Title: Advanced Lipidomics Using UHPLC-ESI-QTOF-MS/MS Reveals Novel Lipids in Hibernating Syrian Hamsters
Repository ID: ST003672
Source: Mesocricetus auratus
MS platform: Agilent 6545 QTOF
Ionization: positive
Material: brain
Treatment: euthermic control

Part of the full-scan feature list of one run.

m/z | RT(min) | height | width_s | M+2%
181.170 | 14.64 | 6.8e2 | 179 | -
358.368 | 14.64 | 6.4e2 | 8 | -
439.147 | 14.64 | 6.2e2 | 21 | -
469.317 | 14.64 | 6.1e2 | 27 | -
667.644 | 14.64 | 5.7e2 | 26 | -
699.595 | 14.66 | 6.8e2 | 122 | -
345.232 | 14.66 | 6.8e2 | 83 | -
790.586 | 14.66 | 5.8e2 | 74 | -
110.084 | 14.68 | 1.0e3 | 22 | -
800.974 | 14.68 | 7.4e2 | 253 | -
150.127 | 14.68 | 7.4e2 | 9 | -
934.924 | 14.69 | 7.7e2 | 6 | -
101.060 | 14.69 | 7.3e2 | 30 | -
138.091 | 14.69 | 7.2e2 | 17 | -
108.081 | 14.69 | 6.7e2 | 19 | -
379.281 | 14.69 | 5.7e2 | 33 | -
228.196 | 14.69 | 5.6e2 | 23 | -
961.937 | 14.69 | 5.3e2 | 7 | -
171.157 | 14.71 | 2.2e3 | 383 | -
243.978 | 14.71 | 1.1e3 | 338 | -
493.025 | 14.71 | 1.0e3 | 333 | -
779.760 | 14.71 | 9.7e2 | 15 | -
461.286 | 14.71 | 7.8e2 | 288 | -
440.358 | 14.71 | 6.6e2 | 32 | -
251.185 | 14.71 | 6.2e2 | 64 | -
378.330 | 14.71 | 5.6e2 | 6 | -
311.007 | 14.73 | 1.1e3 | 340 | -
935.928 | 14.73 | 7.5e2 | 6 | -
484.410 | 14.73 | 7.1e2 | 22 | -
680.481 | 14.73 | 5.9e2 | 9 | -
284.331 | 14.74 | 4.4e3 | 423 | -
652.411 | 14.74 | 8.6e2 | 336 | -
521.336 | 14.74 | 7.3e2 | 37 | -
306.306 | 14.74 | 5.5e2 | 7 | -
215.983 | 14.76 | 6.8e2 | 52 | -
1010.882 | 14.76 | 6.1e2 | 22 | -
240.153 | 14.76 | 6.0e2 | 35 | -
759.652 | 14.76 | 5.5e2 | 24 | -
934.892 | 14.78 | 1.2e3 | 8 | 38
427.388 | 14.78 | 7.8e2 | 204 | -
241.040 | 14.79 | 3.1e3 | 348 | -
323.163 | 14.79 | 8.5e2 | 326 | -
457.289 | 14.79 | 5.4e2 | 20 | -
116.107 | 14.81 | 6.3e2 | 13 | -
144.102 | 14.81 | 6.1e2 | 19 | -
381.340 | 14.81 | 6.1e2 | 29 | -
458.324 | 14.81 | 5.3e2 | 9 | -
957.859 | 14.83 | 1.2e3 | 12 | -
864.799 | 14.83 | 8.6e2 | 23 | -
449.034 | 14.83 | 5.7e2 | 19 | -
931.843 | 14.84 | 1.7e3 | 15 | 30
906.833 | 14.84 | 1.4e3 | 18 | -
1009.877 | 14.84 | 7.3e2 | 28 | -
890.815 | 14.84 | 6.6e2 | 10 | -
528.437 | 14.84 | 5.5e2 | 11 | -
224.212 | 14.84 | 5.4e2 | 17 | -
439.147 | 14.84 | 5.3e2 | 13 | -
339.001 | 14.86 | 1.5e3 | 350 | -
859.714 | 14.86 | 1.3e3 | 19 | -
542.426 | 14.86 | 5.7e2 | 10 | -
273.185 | 14.86 | 5.6e2 | 32 | -
284.179 | 14.88 | 5.7e2 | 10 | -
300.289 | 14.88 | 5.5e2 | 8 | -
838.784 | 14.89 | 3.4e3 | 18 | 19
843.740 | 14.89 | 1.4e3 | 18 | -
133.086 | 14.91 | 8.5e2 | 273 | -
736.996 | 14.91 | 5.5e2 | 37 | -
760.579 | 14.91 | 5.3e2 | 28 | -
361.223 | 14.91 | 5.3e2 | 13 | -
550.986 | 14.93 | 6.1e2 | 7 | -
157.975 | 14.93 | 5.6e2 | 27 | -
737.541 | 14.93 | 5.4e2 | 41 | -
464.994 | 14.94 | 2.0e3 | 326 | -
128.126 | 14.94 | 1.3e3 | 10 | -
386.381 | 14.94 | 8.5e2 | 328 | -
122.097 | 14.94 | 8.2e2 | 12 | -
415.273 | 14.94 | 8.0e2 | 118 | -
457.411 | 14.94 | 7.0e2 | 206 | -
823.784 | 14.96 | 1.4e3 | 7 | -
485.440 | 14.96 | 6.9e2 | 78 | -
242.975 | 14.96 | 6.6e2 | 35 | -
344.298 | 14.96 | 5.5e2 | 5 | -
183.186 | 14.96 | 5.3e2 | 15 | -
184.170 | 14.98 | 4.0e3 | 385 | -
370.991 | 14.99 | 1.0e3 | 334 | -
443.345 | 14.99 | 9.9e2 | 344 | -
338.255 | 14.99 | 8.2e2 | 182 | -
944.863 | 15.01 | 4.3e3 | 7 | -
436.999 | 15.01 | 1.6e3 | 323 | -
959.874 | 15.03 | 3.6e3 | 8 | 28
114.111 | 15.03 | 1.7e3 | 378 | -
949.819 | 15.03 | 1.4e3 | 8 | -
918.846 | 15.03 | 1.3e3 | 7 | -
965.792 | 15.03 | 1.3e3 | 8 | -
992.964 | 15.03 | 7.0e2 | 11 | -
774.981 | 15.03 | 6.3e2 | 11 | -
320.294 | 15.03 | 5.7e2 | 26 | -
430.293 | 15.03 | 5.3e2 | 17 | -
948.942 | 15.04 | 1.1e3 | 10 | -
1033.981 | 15.04 | 5.4e2 | 12 | -
351.194 | 15.04 | 5.3e2 | 26 | -
333.335 | 15.06 | 1.5e3 | 410 | -
118.123 | 15.06 | 1.2e3 | 31 | -
599.461 | 15.08 | 7.3e2 | 274 | -
371.228 | 15.08 | 7.1e2 | 148 | -
585.445 | 15.08 | 5.7e2 | 21 | -
199.187 | 15.09 | 8.7e2 | 156 | -
283.012 | 15.09 | 7.3e2 | 38 | -
467.181 | 15.09 | 5.7e2 | 15 | -
850.986 | 15.09 | 5.5e2 | 24 | -
776.571 | 15.11 | 6.6e2 | 81 | -
930.848 | 15.13 | 3.7e3 | 10 | -
935.804 | 15.13 | 2.1e3 | 12 | 32
108.081 | 15.13 | 8.6e2 | 93 | -
565.967 | 15.13 | 5.3e2 | 30 | -
951.778 | 15.14 | 2.0e3 | 9 | 34
457.289 | 15.14 | 6.3e2 | 19 | -
144.102 | 15.14 | 5.3e2 | 14 | -
110.084 | 15.16 | 9.9e2 | 25 | -
165.138 | 15.16 | 6.6e2 | 72 | -
392.354 | 15.16 | 6.4e2 | 17 | -
298.962 | 15.16 | 5.3e2 | 41 | -
909.788 | 15.18 | 3.7e3 | 8 | 25
925.762 | 15.18 | 3.6e3 | 7 | 33
997.889 | 15.18 | 1.6e3 | 9 | -
742.993 | 15.18 | 8.9e2 | 291 | -
689.522 | 15.18 | 6.6e2 | 62 | -
142.158 | 15.18 | 6.4e2 | 36 | -
550.989 | 15.18 | 5.5e2 | 29 | -
950.895 | 15.18 | 5.4e2 | 32 | -
702.977 | 15.18 | 5.4e2 | 11 | -
421.362 | 15.19 | 1.2e3 | 353 | -
177.014 | 15.19 | 8.1e2 | 32 | -
256.300 | 15.19 | 5.9e2 | 21 | -
270.316 | 15.19 | 5.4e2 | 17 | -
112.112 | 15.21 | 3.8e3 | 375 | -
878.816 | 15.21 | 2.7e3 | 9 | -
128.126 | 15.21 | 1.4e3 | 10 | -
157.140 | 15.21 | 1.3e3 | 363 | -
899.746 | 15.21 | 1.2e3 | 9 | -
883.771 | 15.21 | 1.1e3 | 9 | -
823.750 | 15.21 | 5.4e2 | 22 | -
341.397 | 15.21 | 5.3e2 | 28 | -
732.547 | 15.23 | 1.0e3 | 326 | -
283.012 | 15.23 | 7.2e2 | 159 | -
183.185 | 15.23 | 6.7e2 | 18 | -
525.015 | 15.23 | 6.0e2 | 40 | -
334.222 | 15.23 | 5.7e2 | 24 | -
857.757 | 15.24 | 2.9e3 | 8 | 22
873.730 | 15.24 | 2.9e3 | 9 | 31
138.091 | 15.24 | 6.6e2 | 16 | -
214.982 | 15.24 | 5.4e2 | 17 | -
131.162 | 15.26 | 1.3e3 | 198 | -
440.358 | 15.26 | 5.6e2 | 48 | -
1023.897 | 15.28 | 1.5e3 | 16 | -
882.567 | 15.28 | 8.4e2 | 304 | -
466.368 | 15.28 | 6.7e2 | 111 | -
224.212 | 15.28 | 6.4e2 | 28 | -
436.385 | 15.28 | 5.4e2 | 50 | -
660.990 | 15.29 | 1.1e3 | 332 | -
272.259 | 15.31 | 9.4e2 | 319 | -
465.388 | 15.31 | 8.8e2 | 57 | -
372.346 | 15.31 | 6.9e2 | 11 | -
221.117 | 15.31 | 6.3e2 | 26 | -
319.284 | 15.33 | 7.9e2 | 227 | -
443.012 | 15.33 | 6.2e2 | 122 | -
494.566 | 15.33 | 5.9e2 | 22 | -
1038.910 | 15.34 | 6.2e2 | 19 | -
172.133 | 15.34 | 6.1e2 | 22 | -
454.373 | 15.34 | 5.9e2 | 88 | -
829.003 | 15.34 | 5.3e2 | 16 | -
962.955 | 15.36 | 8.1e2 | 9 | -
415.277 | 15.36 | 6.7e2 | 17 | -
320.294 | 15.36 | 6.5e2 | 21 | -
453.166 | 15.36 | 6.4e2 | 67 | -
138.091 | 15.36 | 6.3e2 | 27 | -
430.292 | 15.36 | 5.8e2 | 44 | -
528.432 | 15.36 | 5.4e2 | 14 | -
154.141 | 15.38 | 7.3e2 | 247 | -
358.368 | 15.38 | 6.3e2 | 24 | -
179.036 | 15.38 | 5.6e2 | 9 | -
703.538 | 15.38 | 5.5e2 | 29 | -
1006.976 | 15.38 | 5.3e2 | 12 | -
999.901 | 15.39 | 6.1e2 | 8 | -
187.031 | 15.41 | 6.3e2 | 71 | -
496.984 | 15.41 | 6.3e2 | 193 | -
142.159 | 15.43 | 8.3e2 | 11 | -
609.593 | 15.43 | 7.6e2 | 283 | -
621.520 | 15.43 | 6.5e2 | 126 | -
157.975 | 15.43 | 5.6e2 | 19 | -
399.356 | 15.44 | 1.0e3 | 345 | -
550.628 | 15.44 | 6.0e2 | 57 | -
453.343 | 15.44 | 5.4e2 | 12 | -
400.345 | 15.46 | 1.0e3 | 223 | -
1037.907 | 15.46 | 7.7e2 | 34 | -
162.113 | 15.46 | 6.8e2 | 73 | -
240.154 | 15.46 | 6.6e2 | 43 | -
715.010 | 15.46 | 6.5e2 | 58 | -
705.015 | 15.46 | 6.3e2 | 192 | -
281.294 | 15.46 | 5.3e2 | 10 | -
365.105 | 15.49 | 7.9e2 | 217 | -
760.578 | 15.49 | 5.7e2 | 41 | -
226.990 | 15.51 | 1.6e3 | 62 | -
300.289 | 15.53 | 6.9e2 | 51 | -
363.311 | 15.54 | 1.1e3 | 346 | -
558.437 | 15.54 | 7.4e2 | 173 | -
457.288 | 15.54 | 6.8e2 | 23 | -
122.096 | 15.54 | 6.2e2 | 81 | -
898.971 | 15.54 | 6.0e2 | 12 | -
525.016 | 15.54 | 5.8e2 | 13 | -
258.279 | 15.54 | 5.6e2 | 9 | -
624.619 | 15.54 | 5.3e2 | 39 | -
933.861 | 15.56 | 1.0e3 | 18 | -
210.196 | 15.56 | 8.8e2 | 340 | -
270.000 | 15.56 | 7.9e2 | 222 | -
351.194 | 15.56 | 7.0e2 | 33 | -
151.123 | 15.56 | 6.3e2 | 19 | -
439.149 | 15.56 | 6.1e2 | 17 | -
907.843 | 15.58 | 3.0e3 | 20 | 26
867.817 | 15.58 | 6.9e2 | 21 | -
409.003 | 15.58 | 6.9e2 | 80 | -
361.365 | 15.58 | 6.3e2 | 31 | -
256.300 | 15.58 | 5.6e2 | 32 | -
494.566 | 15.58 | 5.5e2 | 19 | -
378.331 | 15.58 | 5.5e2 | 21 | -
374.328 | 15.59 | 8.1e2 | 187 | -
623.013 | 15.59 | 7.4e2 | 253 | -
421.004 | 15.61 | 2.2e3 | 327 | -
413.266 | 15.61 | 7.0e2 | 236 | -
703.537 | 15.63 | 5.8e2 | 110 | -
538.947 | 15.63 | 5.5e2 | 10 | -
562.992 | 15.64 | 1.8e3 | 345 | -
128.126 | 15.64 | 1.5e3 | 28 | -
227.218 | 15.64 | 5.7e2 | 13 | -
377.015 | 15.66 | 1.0e3 | 329 | -
726.998 | 15.66 | 5.8e2 | 4 | -
341.397 | 15.66 | 5.4e2 | 20 | -
389.259 | 15.68 | 9.4e2 | 54 | -
323.043 | 15.68 | 7.8e2 | 306 | -
759.652 | 15.69 | 6.0e2 | 60 | -
170.998 | 15.69 | 6.0e2 | 19 | -
270.967 | 15.69 | 5.9e2 | 123 | -
179.118 | 15.71 | 5.7e2 | 23 | -
797.016 | 15.71 | 5.6e2 | 67 | -
485.440 | 15.73 | 8.3e2 | 160 | -
309.228 | 15.73 | 7.9e2 | 54 | -
329.019 | 15.74 | 7.5e2 | 126 | -
392.355 | 15.74 | 6.3e2 | 22 | -
1013.923 | 15.74 | 6.1e2 | 7 | -
215.983 | 15.74 | 5.9e2 | 23 | -
987.905 | 15.76 | 1.4e3 | 8 | -
480.989 | 15.76 | 1.3e3 | 326 | -
976.973 | 15.76 | 7.4e2 | 8 | -
227.213 | 15.76 | 6.5e2 | 10 | -
306.306 | 15.76 | 5.6e2 | 7 | -
696.437 | 15.76 | 5.6e2 | 40 | -
298.347 | 15.78 | 8.5e2 | 304 | -
119.089 | 15.78 | 6.3e2 | 96 | -
378.331 | 15.78 | 5.5e2 | 19 | -
442.338 | 15.78 | 5.4e2 | 8 | -
225.137 | 15.81 | 5.6e2 | 14 | -
644.995 | 15.83 | 1.4e3 | 314 | -
824.515 | 15.83 | 5.5e2 | 9 | -
608.385 | 15.84 | 1.1e3 | 352 | -
1021.811 | 15.84 | 8.0e2 | 52 | -
689.021 | 15.84 | 7.5e2 | 221 | -
267.053 | 15.84 | 6.5e2 | 20 | -
150.127 | 15.84 | 6.0e2 | 17 | -
553.529 | 15.84 | 5.5e2 | 23 | -
736.997 | 15.86 | 6.8e2 | 137 | -
358.367 | 15.86 | 6.2e2 | 39 | -
177.014 | 15.86 | 5.9e2 | 39 | -
142.158 | 15.86 | 5.8e2 | 16 | -
140.126 | 15.88 | 1.9e3 | 389 | -
959.880 | 15.88 | 6.5e2 | 37 | -
1025.922 | 15.89 | 1.8e3 | 8 | 33
591.023 | 15.91 | 1.1e3 | 334 | -
409.372 | 15.91 | 8.4e2 | 272 | -
976.901 | 15.91 | 6.2e2 | 8 | -
760.578 | 15.91 | 5.7e2 | 37 | -
566.979 | 15.91 | 5.3e2 | 9 | -
279.159 | 15.93 | 6.3e2 | 65 | -
771.023 | 15.93 | 5.3e2 | 19 | -
932.864 | 15.94 | 1.9e3 | 9 | -
906.848 | 15.94 | 1.5e3 | 11 | -
327.202 | 15.94 | 1.4e3 | 362 | -
953.793 | 15.94 | 9.3e2 | 11 | -
251.185 | 15.94 | 7.2e2 | 54 | -
937.819 | 15.96 | 1.1e3 | 11 | -
927.777 | 15.96 | 8.1e2 | 10 | -
528.438 | 15.96 | 6.1e2 | 30 | -
947.874 | 15.98 | 3.7e3 | 11 | -
911.801 | 15.98 | 8.2e2 | 8 | -
103.955 | 15.98 | 7.0e2 | 86 | -
157.975 | 15.98 | 6.7e2 | 24 | -
379.281 | 15.98 | 6.4e2 | 129 | -
349.020 | 15.98 | 5.9e2 | 20 | -
550.988 | 15.98 | 5.4e2 | 23 | -
885.787 | 15.99 | 3.3e3 | 9 | 19
184.134 | 15.99 | 6.9e2 | 9 | -
321.228 | 15.99 | 6.2e2 | 46 | -
256.300 | 15.99 | 6.0e2 | 6 | -
548.000 | 15.99 | 5.4e2 | 11 | -
901.761 | 16.01 | 3.4e3 | 8 | 26
1051.925 | 16.01 | 1.0e3 | 31 | -
469.316 | 16.01 | 5.8e2 | 33 | -
481.400 | 16.01 | 5.6e2 | 26 | -
999.907 | 16.03 | 2.4e3 | 9 | 31
617.007 | 16.04 | 6.5e2 | 53 | -
958.883 | 16.04 | 6.5e2 | 16 | -
361.223 | 16.04 | 6.0e2 | 81 | -
383.328 | 16.04 | 5.4e2 | 12 | -
383.027 | 16.06 | 6.9e2 | 46 | -
122.055 | 16.06 | 5.9e2 | 7 | -
393.007 | 16.08 | 1.0e3 | 185 | -
270.997 | 16.08 | 6.3e2 | 20 | -
453.166 | 16.08 | 6.2e2 | 76 | -
228.196 | 16.08 | 5.9e2 | 96 | -
850.987 | 16.09 | 6.4e2 | 84 | -
136.112 | 16.09 | 5.7e2 | 40 | -
697.652 | 16.09 | 5.7e2 | 23 | -
116.107 | 16.11 | 9.1e2 | 50 | -
151.123 | 16.11 | 5.7e2 | 24 | -
457.289 | 16.13 | 6.6e2 | 88 | -
465.388 | 16.14 | 9.1e2 | 56 | -
165.138 | 16.14 | 8.9e2 | 73 | -
212.201 | 16.14 | 8.6e2 | 232 | -
627.491 | 16.14 | 6.0e2 | 23 | -
990.984 | 16.16 | 6.1e2 | 8 | -
454.372 | 16.16 | 5.6e2 | 16 | -
370.387 | 16.18 | 8.0e2 | 323 | -
477.311 | 16.18 | 7.2e2 | 211 | -
381.340 | 16.18 | 7.2e2 | 149 | -
227.213 | 16.18 | 6.7e2 | 12 | -
702.972 | 16.18 | 5.8e2 | 56 | -
490.321 | 16.18 | 5.3e2 | 7 | -
138.091 | 16.21 | 5.6e2 | 46 | -
177.013 | 16.21 | 5.4e2 | 17 | -
866.801 | 16.21 | 5.4e2 | 35 | -
401.348 | 16.23 | 1.2e3 | 260 | -
372.322 | 16.23 | 9.3e2 | 348 | -
882.977 | 16.23 | 7.0e2 | 276 | -
696.437 | 16.23 | 5.7e2 | 12 | -
823.749 | 16.24 | 5.7e2 | 52 | -
935.875 | 16.26 | 1.9e3 | 26 | -
415.273 | 16.26 | 6.6e2 | 103 | -
168.151 | 16.26 | 6.0e2 | 8 | -
280.996 | 16.26 | 5.8e2 | 16 | -
112.095 | 16.28 | 2.0e3 | 386 | -
463.317 | 16.28 | 1.2e3 | 354 | -
158.154 | 16.28 | 9.5e2 | 220 | -
894.845 | 16.29 | 8.5e2 | 26 | -
345.232 | 16.29 | 8.1e2 | 128 | -
621.520 | 16.29 | 7.8e2 | 100 | -
484.385 | 16.31 | 7.4e2 | 84 | -
123.092 | 16.31 | 5.9e2 | 15 | -
566.429 | 16.31 | 5.4e2 | 13 | -
300.289 | 16.33 | 7.6e2 | 30 | -
521.337 | 16.33 | 7.0e2 | 164 | -
372.346 | 16.33 | 6.6e2 | 12 | -
192.138 | 16.34 | 7.2e2 | 70 | -
286.960 | 16.34 | 6.0e2 | 9 | -
110.084 | 16.36 | 1.1e3 | 83 | -
124.086 | 16.36 | 5.3e2 | 12 | -
607.018 | 16.38 | 1.1e3 | 326 | -
961.891 | 16.38 | 1.0e3 | 18 | -
349.020 | 16.38 | 5.9e2 | 26 | -
920.864 | 16.38 | 5.8e2 | 11 | -
444.310 | 16.38 | 5.7e2 | 23 | -
213.045 | 16.39 | 1.3e3 | 341 | -
101.060 | 16.39 | 8.1e2 | 30 | -
988.913 | 16.39 | 6.3e2 | 29 | -
334.223 | 16.39 | 5.8e2 | 23 | -
385.178 | 16.41 | 1.2e3 | 347 | -
922.863 | 16.41 | 5.5e2 | 5 | -
823.749 | 16.41 | 5.5e2 | 16 | -
962.895 | 16.43 | 7.8e2 | 20 | -
142.158 | 16.43 | 6.8e2 | 73 | -
528.410 | 16.43 | 5.9e2 | 41 | -
604.977 | 16.43 | 5.9e2 | 33 | -
184.134 | 16.44 | 6.5e2 | 27 | -
409.003 | 16.44 | 6.0e2 | 115 | -
937.883 | 16.46 | 5.9e2 | 15 | -
1329.096 | 16.46 | 5.6e2 | 21 | -
333.300 | 16.46 | 5.3e2 | 15 | -
300.988 | 16.47 | 9.8e2 | 143 | -
797.016 | 16.47 | 7.3e2 | 116 | -
776.572 | 16.47 | 6.9e2 | 141 | -
430.293 | 16.47 | 6.5e2 | 24 | -
168.148 | 16.47 | 6.3e2 | 24 | -
637.623 | 16.47 | 5.7e2 | 16 | -
166.123 | 16.47 | 5.7e2 | 35 | -
514.422 | 16.47 | 5.5e2 | 9 | -
339.038 | 16.47 | 5.3e2 | 21 | -
128.126 | 16.49 | 1.3e3 | 9 | -
199.187 | 16.49 | 7.6e2 | 76 | -
120.984 | 16.49 | 6.9e2 | 155 | -
549.972 | 16.49 | 6.4e2 | 192 | -
440.358 | 16.49 | 5.8e2 | 59 | -
399.022 | 16.51 | 9.2e2 | 331 | -
